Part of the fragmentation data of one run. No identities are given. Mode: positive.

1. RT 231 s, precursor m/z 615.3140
#mz	rel_int
91.9271	76
137.0603	48
140.0673	62
148.0732	232
180.1018	96
190.0843	436
202.0840	999
313.1512	204
315.1671	110
325.1516	259
327.1664	99
366.1549	237
367.1624	64
453.9463	55
468.2779	50
490.2318	238
491.2325	65
492.2462	202
568.4962	73
615.3120	878

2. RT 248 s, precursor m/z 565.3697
#mz	rel_int
67.8999	18
117.0707	20
120.0903	21
158.0810	39
180.1027	25
260.2860	25
372.2869	22
390.3002	86
462.3351	25
475.3511	22
547.3556	91
565.3743	999

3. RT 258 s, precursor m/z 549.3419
#mz	rel_int
299.1748	397
300.1825	999
301.1869	98
424.2600	109
425.2670	141
499.2582	34
549.3405	488

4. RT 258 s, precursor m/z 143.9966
#mz	rel_int
56.9653	150
70.0128	117
79.0181	999
84.9598	509
88.0232	751
97.0283	35
102.9702	140
120.0235	38
120.9807	83
121.9661	170
122.0192	220

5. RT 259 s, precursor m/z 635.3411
#mz	rel_int
140.0683	96
148.0732	106
202.0838	403
204.0635	150
206.0792	137
327.1673	152
331.1626	999
331.2006	53
332.1643	43
349.4142	32
390.3008	130
410.1321	32

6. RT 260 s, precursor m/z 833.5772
#mz	rel_int
133.1010	46
157.1017	35
159.1169	40
175.0365	45
309.1331	33
316.7224	33
317.2275	41
335.2369	201
353.2477	652
371.2587	999
372.2608	37
389.2692	222
407.2807	66
784.2612	40

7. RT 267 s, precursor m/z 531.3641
#mz	rel_int
78.9968	497
83.0856	599
95.0856	583
95.9845	467
103.0467	567
107.0849	714
109.1018	662
145.1013	570
168.1027	723
208.8629	603
251.0835	567
445.2283	999
460.2889	760
463.2393	917
513.3271	824

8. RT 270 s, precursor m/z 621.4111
#mz	rel_int
72.0811	42
96.0807	40
108.0808	39
140.0681	45
168.1018	70
183.1133	44
186.1123	138
204.1236	37
214.1076	169
232.1181	135
372.2900	705
373.2930	68
390.3004	999
391.3034	118
396.2891	53
486.3193	42
513.3690	40
531.3784	93
603.3977	47
621.4119	177

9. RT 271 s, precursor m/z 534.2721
#mz	rel_int
344.2227	44
362.2328	225
411.2211	111
429.2316	211
447.2417	635
448.2438	75
465.2527	999
466.2552	99
483.2633	52

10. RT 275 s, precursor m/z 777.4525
#mz	rel_int
93.9526	57
147.9791	67
337.1776	134
355.1869	247
367.1538	83
369.1656	401
370.1655	90
445.2560	999
446.2586	252
447.2669	255

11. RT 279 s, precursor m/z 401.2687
#mz	rel_int
81.0700	166
85.0650	70
93.0698	153
95.0857	312
97.0646	79
99.0439	143
105.0700	189
107.0855	336
109.1013	252
119.0854	277
121.1013	159
133.1013	278
145.1011	185
147.1168	280
157.1012	149
159.1171	184
161.1325	153
163.1118	74
169.1013	128
171.1169	346
175.1113	299
185.1322	79
193.1217	158
197.1326	118
207.1378	74
211.1489	157
225.1277	145
233.1535	124
239.1433	124
259.1688	158
347.2374	199
365.2477	999
366.2523	130
383.2583	993
384.2626	135
401.2723	564

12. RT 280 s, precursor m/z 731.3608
#mz	rel_int
121.1042	38
148.0728	517
158.0935	41
180.1018	58
190.0840	538
202.0839	981
281.1617	87
315.1668	530
327.1688	294
367.1613	194
368.0941	56
439.1819	56
492.2459	577
617.3314	999
618.3375	87

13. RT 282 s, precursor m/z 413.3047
#mz	rel_int
67.0548	87
69.0702	437
81.0700	361
83.0853	90
93.0699	263
95.0855	378
105.0701	95
107.0856	430
109.1014	637
119.0858	184
121.0648	100
121.1013	245
123.1166	110
131.0858	105
133.1013	211
135.1169	87
143.0859	91
145.1013	274
147.1169	179
157.1012	174
159.1171	338
163.1481	165
173.0963	81
173.1330	97
187.1482	87
197.1328	154
199.1484	97
201.1278	275
213.1636	89
227.1799	83
255.2108	168
261.1487	82
285.1839	175
355.2624	231
395.2953	282
413.3099	999

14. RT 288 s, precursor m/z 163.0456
#mz	rel_int
80.9451	69
84.9599	243
102.9702	72
105.0335	188
113.9634	79
116.9661	188
131.0490	35
131.9743	39
138.0345	31
139.9822	423
140.0299	999
163.0459	505

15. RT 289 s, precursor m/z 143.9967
#mz	rel_int
56.9653	145
62.9295	50
70.0129	121
79.0181	999
84.9598	393
88.0232	736
97.0286	41
102.9702	95
120.9808	57
121.9662	394
122.0193	184

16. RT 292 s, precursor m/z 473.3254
#mz	rel_int
69.0703	63
81.0700	199
91.9296	55
93.0701	65
95.0854	169
97.0645	43
105.0696	54
107.0854	241
109.1011	214
119.0856	164
121.1009	280
123.1169	47
133.1013	149
135.1169	75
140.0679	95
145.1007	65
147.1165	81
149.1327	188
159.1163	70
161.1326	73
171.1170	84
173.1325	57
175.1483	51
181.0850	47
185.1327	55
187.1487	48
199.1476	80
225.1629	40
231.1705	40
251.1784	57
255.2097	46
296.3462	40
373.2350	60
410.3486	47
455.3128	87
473.3230	999

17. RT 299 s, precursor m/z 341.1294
#mz	rel_int
70.9486	57
91.9298	59
95.0857	70
161.1526	59
250.9908	65
341.1290	999

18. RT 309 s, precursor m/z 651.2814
#mz	rel_int
59.0253	48
78.0232	53
91.9288	99
104.8977	62
180.1021	414
314.2132	71
333.1270	99
347.1068	143
355.7584	62
359.1067	312
365.1161	999
377.1148	83
472.1911	131
526.2026	116
591.9464	68
651.2838	402

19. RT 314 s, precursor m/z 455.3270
#mz	rel_int
413.2664	999
414.2697	636
415.2756	82
437.3159	59
455.3250	269

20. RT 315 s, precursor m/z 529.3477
#mz	rel_int
140.0681	351
161.1323	30
273.2205	48
407.1664	39
409.1833	74
411.1984	768
412.2012	85
427.1917	44
429.2087	690
430.2122	115
442.2152	31
443.2081	32
446.2132	86
447.2193	999
448.2226	125
470.2325	130
488.2420	117
493.3221	41
511.3463	145
529.3541	956

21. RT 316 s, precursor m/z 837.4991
#mz	rel_int
81.1056	41
87.8732	42
117.1004	39
159.1173	55
200.2364	50
277.1290	46
355.2629	256
373.2744	266
409.1869	60
411.1985	310
427.1915	195
429.2081	185
445.2023	999
446.2054	106
463.2165	56
819.4921	60

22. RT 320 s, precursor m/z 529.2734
#mz	rel_int
140.0682	108
409.1822	40
411.1979	635
412.2032	35
424.2048	31
429.2087	999
430.2126	99
446.2113	73
447.2186	300
465.2302	95
470.2373	156
488.3190	35
511.3401	111

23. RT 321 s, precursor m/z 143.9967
#mz	rel_int
56.9653	146
62.9295	57
70.0128	131
79.0180	999
84.9598	271
88.0232	789
97.0284	43
102.9703	82
120.9806	52
121.9661	405
122.0192	129

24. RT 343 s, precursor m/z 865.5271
#mz	rel_int
80.9480	999
82.9450	73
435.2472	47
437.2638	314
438.2673	33
473.2407	664
474.2444	85
475.2379	32

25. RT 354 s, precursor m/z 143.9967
#mz	rel_int
56.9653	148
62.9294	45
70.0128	112
79.0181	999
84.9598	186
88.0232	680
97.0285	35
102.9702	54
121.9662	302
122.0192	67

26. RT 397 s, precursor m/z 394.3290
#mz	rel_int
67.0472	45
90.0579	50
156.0650	67
243.1378	69
261.1493	214
394.3316	999

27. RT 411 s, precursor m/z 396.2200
#mz	rel_int
333.1510	33
335.1663	282
336.1870	39
337.1827	999
338.1874	82
350.3416	30
353.1787	39
354.1969	35
355.1938	702
356.1965	37
378.2079	48

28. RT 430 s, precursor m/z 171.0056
#mz	rel_int
88.0390	34
89.0709	56
89.9008	40
90.9033	142
99.0029	80
122.0191	583
125.9622	45
130.9660	44
131.9297	151
132.0036	149
148.9773	82
149.9402	517
150.0143	999

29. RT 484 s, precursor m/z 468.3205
#mz	rel_int
57.9036	22
172.0490	28
295.1836	30
319.2599	128
438.9008	31
468.3209	999

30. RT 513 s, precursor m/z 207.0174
#mz	rel_int
84.9598	49
115.9640	999
116.9721	79
133.9746	471
156.9908	66
165.1139	62
165.9914	83
184.0016	165

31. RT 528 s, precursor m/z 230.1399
#mz	rel_int
50.9783	52
118.9494	78
119.9571	68
120.9647	104
121.9727	639
136.9595	82
144.9885	55
147.9516	68
148.0871	243
165.9627	521
184.8887	358
230.1420	999

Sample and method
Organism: Rattus norvegicus
Acquired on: maXis
Material: feces
Method: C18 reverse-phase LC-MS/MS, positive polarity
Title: MJ2.1 Metaboloties - C18-LC-MS/MS - Positive polarity
Repository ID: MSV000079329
